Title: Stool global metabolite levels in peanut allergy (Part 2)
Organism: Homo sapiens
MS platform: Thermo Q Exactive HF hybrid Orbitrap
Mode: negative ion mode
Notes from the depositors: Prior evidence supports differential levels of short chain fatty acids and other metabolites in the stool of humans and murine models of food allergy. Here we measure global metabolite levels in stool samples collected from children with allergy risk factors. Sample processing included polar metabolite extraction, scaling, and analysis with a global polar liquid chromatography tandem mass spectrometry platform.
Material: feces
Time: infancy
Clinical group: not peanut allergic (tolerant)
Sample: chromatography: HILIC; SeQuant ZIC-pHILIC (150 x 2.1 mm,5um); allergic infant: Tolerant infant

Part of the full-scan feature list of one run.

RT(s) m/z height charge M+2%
675 245.0778 3.5e4 - -
677 336.0967 1.5e5 - -
677 215.0668 8.0e4 - -
677 89.0385 6.1e4 - -
677 215.1143 5.5e4 - -
677 186.0515 4.9e4 - -
677 202.0350 4.4e4 - -
677 212.0557 3.5e4 - -
679 194.0320 9.8e4 - -
679 111.0189 6.9e4 - -
679 103.9979 5.5e4 - -
680 230.0664 6.1e4 - -
680 139.0393 6.0e4 - -
680 91.0385 5.3e4 - -
680 129.0549 5.1e4 - -
680 92.0206 4.8e4 - -
680 95.0128 4.0e4 - -
680 117.0185 3.8e4 - -
680 374.1112 3.7e4 - -
680 138.0189 3.5e4 - -
681 507.1497 6.8e4 - -
681 79.9557 5.1e4 - -
681 220.0280 4.5e4 - -
681 176.0710 4.1e4 - -
681 80.9640 4.1e4 - -
682 125.0057 1.0e5 - -
682 230.1140 9.5e4 - -
682 79.9559 8.0e4 - -
682 209.0448 5.9e4 - -
682 436.1128 5.5e4 - -
682 231.0505 5.2e4 - -
682 448.1131 5.0e4 - -
682 209.0664 4.5e4 - -
682 93.0002 3.7e4 - -
684 207.9891 1.9e5 - -
684 173.0449 1.0e5 - -
684 364.0919 1.0e5 - -
684 289.1403 9.8e4 - -
684 144.0659 7.3e4 - -
684 313.0709 6.2e4 - -
684 362.0761 5.0e4 - -
684 206.0096 4.9e4 - -
684 277.0564 4.7e4 - -
684 309.0823 4.4e4 - -
684 481.1786 4.0e4 - -
684 326.0527 3.9e4 - -
684 98.0236 3.7e4 - -
685 271.0038 2.3e5 - -
685 267.0985 1.8e5 - -
685 394.1020 1.1e5 - -
685 166.0536 1.1e5 - -
685 197.9749 7.5e4 - -
685 226.0351 7.4e4 - -
685 261.0727 5.2e4 - -
685 123.6792 4.9e4 - -
685 149.9859 4.9e4 - -
685 188.0100 4.6e4 - -
685 124.3347 4.5e4 - -
685 262.0930 4.3e4 - -
685 304.1147 4.1e4 - -
685 142.0502 3.7e4 - -
687 167.9965 1.9e5 - -
687 210.0403 1.3e5 - -
687 288.1199 7.5e4 - -
687 125.0034 5.1e4 - -
687 472.2523 4.2e4 - -
687 83.4938 4.0e4 - -
687 98.9657 3.7e4 - -
688 115.0755 1.8e5 - -
688 125.0060 1.2e5 - -
688 89.0084 5.4e4 - -
688 175.0243 4.6e4 - -
688 357.1035 4.4e4 - -
688 89.0388 4.0e4 - -
688 94.9966 3.9e4 - -
688 178.0174 3.7e4 - -
689 343.1244 8.2e4 - -
689 402.0812 6.3e4 - -
689 468.1393 5.7e4 - -
689 129.0547 5.3e4 - -
689 219.0697 5.1e4 - -
689 279.2326 4.4e4 - -
689 197.0213 4.3e4 - -
689 129.0912 4.2e4 - -
689 105.9349 3.6e4 - -
689 343.0813 3.5e4 - -
689 146.0815 3.4e4 - -
691 144.0769 5.3e4 - -
691 395.0512 4.4e4 - -
692 187.1082 1.6e5 - -
692 91.0389 6.4e4 - -
692 265.0829 3.4e4 - -
693 94.9627 8.5e4 - -
693 297.9721 4.7e4 - -
693 315.1312 4.4e4 - -
693 129.0548 4.2e4 - -
694 239.0769 1.2e5 - -
694 215.0557 1.1e5 - -
694 214.0481 9.4e4 - -
694 277.0674 7.0e4 - -
694 219.0505 6.7e4 - -
694 281.2484 6.2e4 - -
694 267.0718 4.7e4 - -
694 144.0772 4.1e4 - -
694 180.0589 4.0e4 - -
694 402.0898 4.0e4 - -
694 185.0812 3.6e4 - -
696 163.0242 9.0e4 - -
696 76.9688 7.9e4 - -
696 123.9823 6.7e4 - -
696 276.0720 6.6e4 - -
696 177.0821 5.8e4 - -
696 92.0205 5.4e4 - -
696 327.0929 4.5e4 - -
696 173.0560 4.3e4 - -
696 211.0243 3.7e4 - -
697 128.0344 2.0e5 - -
697 268.0860 9.2e4 - -
697 326.1091 5.2e4 - -
697 172.9573 4.5e4 - -
697 444.1368 3.9e4 - -
699 234.0615 2.8e5 - -
699 291.0483 1.5e5 - -
699 96.9761 1.0e5 - -
699 293.0422 6.8e4 - -
699 96.9751 5.7e4 - -
699 235.9997 5.5e4 - -
699 248.0773 5.4e4 - -
699 391.1353 5.3e4 - -
699 492.1842 4.1e4 - -
699 242.0665 3.5e4 - -
700 359.0616 2.5e5 - -
700 111.0051 2.2e5 - -
700 95.9791 1.6e5 - -
700 159.0292 1.3e5 - -
700 339.0486 1.2e5 - -
700 103.9979 6.1e4 - -
700 353.0723 6.0e4 - -
700 271.0607 4.9e4 - -
700 330.0593 4.5e4 - -
700 289.0330 4.5e4 - -
700 257.9816 3.9e4 - -
700 201.0398 3.7e4 - -
700 244.0457 3.7e4 - -
702 188.9619 2.6e5 - -
702 110.9627 1.9e5 - -
702 223.0453 1.1e5 - -
702 131.0453 1.1e5 - -
702 131.0064 8.2e4 - -
702 273.0726 8.0e4 - -
702 233.0664 4.7e4 - -
702 78.9450 3.8e4 - -
702 105.9347 3.6e4 - -
704 453.1010 2.6e5 1 -
704 286.0331 2.2e5 - -
704 183.0657 2.2e5 - -
704 339.0928 2.0e5 1 -
704 315.0809 1.4e5 - -
704 343.0536 9.1e4 - -
704 282.9444 8.9e4 - -
704 147.0420 8.8e4 - -
704 94.9960 8.7e4 - -
704 246.0617 5.6e4 - -
704 194.9670 5.1e4 - -
704 274.1043 5.0e4 - -
704 501.1460 4.9e4 - -
704 462.0921 4.5e4 - -
704 351.0697 4.5e4 - -
704 416.1411 3.9e4 - -
705 202.1190 2.3e5 - -
705 115.0755 1.8e5 - -
705 280.0201 1.4e5 - -
705 486.1460 1.4e5 1 -
705 488.1615 1.4e5 1 -
705 217.0348 1.2e5 - -
705 246.0436 1.1e5 - -
705 194.9962 7.8e4 - -
705 381.0801 7.0e4 - -
705 278.0879 6.4e4 - -
705 266.9397 6.3e4 - -
705 145.6269 5.7e4 - -
705 213.0068 5.6e4 - -
705 360.0653 5.5e4 - -
705 146.4647 5.5e4 - -
705 374.1565 4.8e4 - -
705 321.0937 4.8e4 - -
705 273.0615 4.6e4 - -
705 114.0551 4.6e4 - -
705 89.0425 4.4e4 - -
705 132.9665 4.0e4 - -
705 176.0710 3.8e4 - -
705 138.0187 3.6e4 - -
705 208.0196 3.6e4 - -
707 110.9636 1.4e5 - -
707 202.0028 1.2e5 - -
707 96.9687 1.2e5 - -
707 171.1384 9.2e4 - -
707 198.0401 8.9e4 - -
707 131.0615 7.8e4 - -
707 269.0877 7.7e4 - -
707 131.0075 7.4e4 - -
707 94.9632 7.1e4 - -
707 119.0342 5.4e4 - -
707 173.9996 4.4e4 - -
707 266.0881 4.2e4 - -
707 432.2097 3.9e4 - -
707 256.2360 3.7e4 - -
707 286.1043 3.6e4 - -
708 182.0453 1.1e5 - -
708 96.9763 8.7e4 - -
708 544.1670 8.0e4 - -
708 355.0879 6.1e4 - -
708 293.0987 5.3e4 - -
708 249.0614 5.0e4 - -
708 283.0456 4.7e4 - -
708 228.0510 4.3e4 - -
708 98.0236 4.2e4 - -
708 80.9637 3.8e4 - -
708 158.0814 3.7e4 - -
708 253.0927 3.6e4 - -
710 274.0569 7.0e4 - -
710 89.0386 5.4e4 - -
710 162.0401 5.2e4 - -
710 135.0443 4.3e4 - -
710 286.0024 3.9e4 - -
710 343.9945 3.8e4 - -
712 159.0291 2.1e5 - -
712 101.0233 1.4e5 - -
712 181.0135 1.0e5 - -
712 203.0666 7.1e4 - -
712 111.0190 6.2e4 - -
712 75.0076 5.6e4 - -
712 245.0777 4.8e4 - -
712 516.1562 4.0e4 - -
713 160.0608 2.5e5 - -
713 271.1410 2.2e5 - -
713 113.0235 1.4e5 - -
713 162.0481 1.4e5 - -
713 121.0286 1.2e5 - -
713 143.0342 1.1e5 - -
713 204.0508 9.6e4 - -
713 115.0391 6.5e4 - -
713 148.0497 5.0e4 - -
713 125.0232 4.8e4 - -
713 301.0652 4.2e4 - -
713 256.1410 3.5e4 - -
714 96.9763 8.4e4 - -
714 91.0390 7.0e4 - -
714 421.0657 5.3e4 - -
714 93.0178 4.8e4 - -
714 105.9350 3.9e4 - -
716 87.0076 1.9e5 - -
716 132.0025 1.7e5 - -
716 207.0503 1.7e5 - -
716 485.1512 8.9e4 - -
716 158.0451 8.1e4 - -
716 129.0185 7.5e4 - -
716 115.0026 5.8e4 - -
716 93.0002 5.2e4 - -
716 117.0183 4.9e4 - -
716 187.0434 4.8e4 - -
716 80.9640 4.3e4 - -
716 98.9658 4.2e4 - -
716 114.0187 3.9e4 - -
716 266.0048 3.7e4 - -
717 129.0549 6.6e4 - -
717 264.1086 6.2e4 - -
717 151.0392 6.0e4 - -
717 565.2117 5.3e4 - -
717 71.0126 5.2e4 - -
717 89.0080 5.0e4 - -
717 74.0233 4.9e4 - -
717 245.0330 4.7e4 - -
717 244.0222 4.7e4 - -
717 124.0006 3.9e4 - -
717 126.0163 3.8e4 - -
717 388.1731 3.6e4 - -
719 132.0016 2.4e5 - -
719 101.0234 1.5e5 - -
719 187.9871 7.7e4 - -
719 146.6068 7.4e4 - -
719 147.4528 7.2e4 - -
719 402.1254 5.0e4 - -
719 227.0226 4.7e4 - -
719 125.0235 4.3e4 - -
719 260.0885 4.0e4 - -
719 133.0264 4.0e4 - -
721 202.0352 2.5e5 - -
721 116.0929 1.7e5 - -
721 85.0282 1.2e5 - -
721 347.1205 8.4e4 - -
721 251.0032 8.0e4 - -
721 100.0392 7.5e4 - -
721 472.1302 6.8e4 1 -
721 230.0302 4.4e4 - -
721 194.0043 3.6e4 - -
722 474.1463 2.1e5 1 -
722 299.1360 2.0e5 1 -
722 287.0490 1.2e5 - -
722 103.0389 1.0e5 - -
722 264.0724 9.7e4 - -
722 146.0815 9.5e4 - -
722 216.0120 8.6e4 - -
722 319.0783 5.3e4 - -
722 156.0295 5.1e4 - -
722 92.0206 5.0e4 - -
722 372.1140 4.2e4 - -
723 253.1191 2.2e5 1 -
723 218.0125 1.4e5 - -
723 166.0536 1.0e5 - -
723 176.9925 9.9e4 - -
723 236.0772 9.0e4 - -
723 115.0393 6.6e4 - -
723 115.0027 5.8e4 - -
723 148.0444 5.5e4 - -
723 224.0228 5.1e4 - -
723 243.0508 5.1e4 - -
723 334.0781 4.7e4 - -
723 304.1150 4.2e4 - -
725 148.0607 2.7e5 - -
725 74.0236 1.9e5 - -
725 228.1713 1.4e5 - -
725 356.9925 1.4e5 - -
725 297.0977 1.3e5 - -
725 100.0394 1.0e5 - -
725 143.0343 8.3e4 - -
725 290.0992 8.0e4 - -
725 134.0337 6.3e4 - -
725 244.0461 6.1e4 - -
725 177.9921 5.7e4 - -
725 382.0598 4.9e4 - -
725 308.0985 4.7e4 - -
725 93.0179 4.2e4 - -
725 251.0520 3.9e4 - -
725 218.0859 3.9e4 - -
725 528.1571 3.4e4 - -
726 175.9942 1.8e5 - -
726 95.9791 1.1e5 - -
726 134.9604 9.5e4 - -
726 221.0661 8.3e4 - -
726 205.0712 6.5e4 - -
726 317.0547 6.4e4 - -
726 194.0124 4.3e4 - -
726 259.1186 4.1e4 - -
726 189.0399 3.9e4 - -
728 205.0348 1.6e5 - -
728 260.1250 1.2e5 - -
728 102.0551 7.0e4 - -
728 124.0066 6.1e4 - -
728 174.9852 5.9e4 - -
728 166.9568 5.4e4 - -
728 141.0185 3.4e4 - -
729 259.1408 9.5e4 - -
729 108.0414 7.5e4 - -
729 188.9858 4.6e4 - -
729 98.0237 4.1e4 - -
731 93.0335 2.5e5 - -
731 143.1070 1.7e5 - -
731 133.0862 5.0e4 - -
731 216.0510 4.7e4 - -
731 114.0551 3.6e4 - -
731 225.0610 3.5e4 - -
732 196.0245 6.7e4 - -
732 159.0041 4.9e4 - -
732 278.1241 4.6e4 - -
732 94.9966 3.6e4 - -
732 556.1644 3.5e4 - -
732 162.0766 3.4e4 - -
733 130.0866 1.7e5 - -
733 119.0340 5.3e4 - -
733 302.0727 4.1e4 - -
733 247.0455 3.7e4 - -
735 404.1045 1.4e5 - -
735 247.0931 1.2e5 - -
735 250.0928 1.1e5 - -
735 91.0390 8.9e4 - -
735 363.0908 6.0e4 - -
735 304.0672 5.9e4 - -
735 248.0231 5.4e4 - -
735 103.9980 5.2e4 - -
735 105.9350 5.2e4 - -
735 129.5071 4.3e4 - -
735 299.0981 3.8e4 - -
736 166.0136 1.8e5 - -
736 516.2039 1.5e5 - -
736 495.1696 1.5e5 1 -
736 234.0252 1.3e5 - -
736 174.1283 1.0e5 - -
736 489.1460 9.9e4 - -
736 336.1413 9.2e4 - -
736 253.0560 9.0e4 - -
736 230.0454 5.9e4 - -
736 371.1656 4.8e4 - -
738 116.7419 6.7e4 - -
738 258.0704 5.4e4 - -
739 166.0141 1.8e5 - -
739 292.1149 1.4e5 - -
739 111.0188 1.2e5 - -
739 237.0836 9.6e4 - -
739 175.0846 7.5e4 - -
